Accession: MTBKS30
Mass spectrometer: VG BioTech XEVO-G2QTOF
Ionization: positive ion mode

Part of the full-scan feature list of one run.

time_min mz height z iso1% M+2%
2.14 171.996 1.4e2 - - -
2.14 111.020 1.7e2 - - -
2.14 286.144 2.1e2 - - -
2.15 190.104 3.3e2 - - -
2.15 180.091 1.4e2 - - -
2.15 345.150 2.5e2 - - -
2.15 380.229 1.7e2 - - -
2.15 356.102 1.2e2 - - -
2.15 127.568 1.5e2 - - -
2.16 110.021 2.0e2 - - -
2.16 153.126 1.2e2 - - -
2.16 353.091 1.4e2 - - -
2.16 190.106 4.7e2 - - -
2.16 337.087 1.4e2 - - -
2.16 476.121 1.2e2 - - -
2.17 202.948 3.5e2 - - -
2.17 128.951 3.0e2 - - -
2.17 199.984 2.3e2 - - -
2.17 144.100 2.0e2 - - -
2.17 321.093 2.2e2 - - -
2.17 370.243 4.9e2 - - -
2.17 173.074 1.6e2 - - -
2.18 182.983 2.3e2 - - -
2.18 121.028 1.2e2 - - -
2.18 328.196 1.8e2 - - -
2.18 157.048 3.6e2 - - -
2.18 308.090 2.6e2 - - -
2.18 181.051 1.7e2 - - -
2.18 127.042 1.6e2 - - -
2.19 168.069 1.4e2 - - -
2.19 153.053 1.2e2 - - -
2.19 286.129 2.9e2 - - -
2.19 426.021 2.6e2 - - -
2.19 147.061 1.9e2 - - -
2.19 327.104 1.9e2 - - -
2.19 111.044 1.8e2 - - -
2.20 371.105 3.1e2 - - -
2.20 409.059 2.3e2 - - -
2.20 186.954 1.9e2 - - -
2.20 106.066 1.7e2 - - -
2.20 443.160 3.0e2 - - -
2.20 373.108 1.4e2 - - -
2.20 225.084 1.3e2 - - -
2.20 248.128 1.2e2 - - -
2.21 147.065 2.8e2 - - -
2.21 166.083 1.6e2 - - -
2.21 356.113 1.6e2 - - -
2.21 412.071 1.4e2 - - -
2.22 113.060 1.4e2 - - -
2.22 308.085 2.4e2 - - -
2.22 127.072 1.8e2 - - -
2.22 112.018 1.5e2 - - -
2.22 158.078 1.3e2 - - -
2.23 129.052 2.1e2 - - -
2.23 251.140 2.1e2 - - -
2.23 182.983 1.7e2 - - -
2.23 84.044 2.4e2 - - -
2.23 467.047 1.5e2 - - -
2.23 308.094 1.5e2 - - -
2.24 148.061 1.4e2 - - -
2.24 127.036 1.2e2 - - -
2.24 147.044 2.2e2 - - -
2.24 171.990 1.3e2 - - -
2.24 337.099 1.2e2 - - -
2.24 186.958 1.9e2 - - -
2.25 141.956 2.1e2 - - -
2.25 385.081 1.8e2 - - -
2.25 709.192 1.5e2 - - -
2.25 167.068 2.7e2 - - -
2.26 121.065 2.2e2 - - -
2.26 512.205 2.1e2 - - -
2.26 289.092 1.5e2 - - -
2.29 149.059 4.5e2 - - -
2.29 138.093 3.6e2 - - -
2.29 325.092 3.5e2 - - -
2.29 127.039 2.6e2 - - -
2.29 605.245 2.2e2 - - -
2.29 193.097 1.3e2 - - -
2.29 518.163 2.6e2 - - -
2.30 517.167 4.1e2 - - -
2.30 517.145 3.5e2 - - -
2.30 307.076 1.5e2 - - -
2.31 84.043 1.2e2 - - -
2.31 112.017 1.2e2 - - -
2.31 361.140 4.4e2 1 14 -
2.31 127.076 3.0e2 1 14 -
2.31 422.202 1.2e2 - - -
2.32 127.073 2.7e2 1 15 -
2.32 171.105 2.0e2 - - -
2.33 333.152 1.3e2 - - -
2.33 709.202 2.0e2 - - -
2.33 199.985 1.4e2 - - -
2.34 158.003 2.1e2 - - -
2.34 98.983 1.9e2 - - -
2.34 181.085 1.2e2 - - -
2.34 709.188 1.9e2 - - -
2.34 210.114 1.5e2 - - -
2.34 358.091 1.4e2 - - -
2.34 422.196 1.2e2 - - -
2.35 415.100 4.0e2 - - -
2.35 137.058 2.6e2 - - -
2.35 365.193 1.8e2 - - -
2.35 165.054 3.3e2 - - -
2.36 130.966 4.9e2 - - -
2.36 355.152 3.3e2 - - -
2.36 148.059 1.3e2 - - -
2.36 307.084 2.1e2 - - -
2.37 111.017 2.0e2 - - -
2.37 195.066 1.7e2 - - -
2.37 165.059 2.0e2 - - -
2.37 113.963 1.4e2 - - -
2.37 169.977 3.0e2 - - -
2.37 171.992 2.7e2 - - -
2.37 112.016 1.6e2 - - -
2.38 307.082 2.3e2 - - -
2.38 251.137 5.0e2 - - -
2.38 128.951 3.4e2 - - -
2.38 184.986 1.2e2 - - -
2.38 186.958 2.5e2 - - -
2.38 199.989 1.6e2 - - -
2.38 359.086 1.3e2 - - -
2.39 148.064 1.4e2 - - -
2.39 147.928 1.2e2 - - -
2.39 141.959 3.3e2 - - -
2.39 163.042 2.3e2 - - -
2.39 120.082 1.6e2 - - -
2.39 227.103 1.5e2 - - -
2.40 125.056 1.8e2 - - -
2.40 158.122 1.4e2 - - -
2.40 355.099 1.4e2 - - -
2.40 128.948 3.8e2 - - -
2.40 308.096 3.0e2 - - -
2.40 113.059 2.6e2 - - -
2.41 331.077 4.2e2 1 25 -
2.41 200.093 1.4e2 - - -
2.42 111.020 2.8e2 - - -
2.42 125.058 2.0e2 - - -
2.42 158.073 1.7e2 - - -
2.42 98.982 1.6e2 - - -
2.42 710.212 1.5e2 - - -
2.42 131.069 1.2e2 - - -
2.43 182.983 2.3e2 - - -
2.43 158.081 4.6e2 - - -
2.43 155.032 4.1e2 - - -
2.43 355.151 3.5e2 - - -
2.43 709.203 2.5e2 - - -
2.43 221.092 1.8e2 - - -
2.43 116.069 1.7e2 - - -
2.43 182.083 2.3e2 - - -
2.44 137.023 2.5e2 - - -
2.46 382.058 3.0e2 2 39 -
2.46 177.055 2.9e2 - - -
2.46 726.232 2.6e2 - - -
2.46 181.051 2.1e2 - - -
2.46 148.060 1.5e2 - - -
2.46 356.152 1.2e2 - - -
2.48 519.149 4.5e2 - - -
2.48 181.048 3.6e2 - - -
2.48 157.048 3.2e2 - - -
2.48 497.100 2.7e2 1 43 -
2.48 110.019 2.7e2 - - -
2.48 748.168 2.4e2 - - -
2.48 139.037 2.1e2 - - -
2.48 749.147 1.7e2 - - -
2.48 531.118 1.7e2 - - -
2.48 147.064 1.4e2 - - -
2.49 179.033 3.4e2 - - -
2.49 736.145 2.9e2 2 121 -
2.49 374.073 2.2e2 - - -
2.49 371.099 2.2e2 - - -
2.49 151.038 1.9e2 - - -
2.49 129.054 1.8e2 - - -
2.49 130.963 1.7e2 - - -
2.49 723.177 1.5e2 - - -
2.49 177.048 1.5e2 - - -
2.49 398.146 1.5e2 - - -
2.49 601.089 1.4e2 - - -
2.49 393.052 1.2e2 - - -
2.51 193.068 3.7e2 - - -
2.51 320.173 1.9e2 - - -
2.51 735.645 1.8e2 - - -
2.52 135.046 2.2e2 - - -
2.52 724.213 1.8e2 - - -
2.54 202.952 2.7e2 - - -
2.54 295.056 1.7e2 - - -
2.54 113.963 1.3e2 - - -
2.54 727.220 1.2e2 - - -
2.55 747.143 2.2e2 - - -
2.55 298.159 1.8e2 - - -
2.55 171.995 1.7e2 - - -
2.55 487.125 1.7e2 - - -
2.55 725.195 1.2e2 - - -
2.55 202.949 3.2e2 - - -
2.56 204.033 1.2e2 - - -
2.56 692.203 3.8e2 - - -
2.56 187.095 2.6e2 - - -
2.57 342.212 3.5e2 - - -
2.57 158.005 1.8e2 - - -
2.57 111.984 1.2e2 - - -
2.57 105.070 3.7e2 - - -
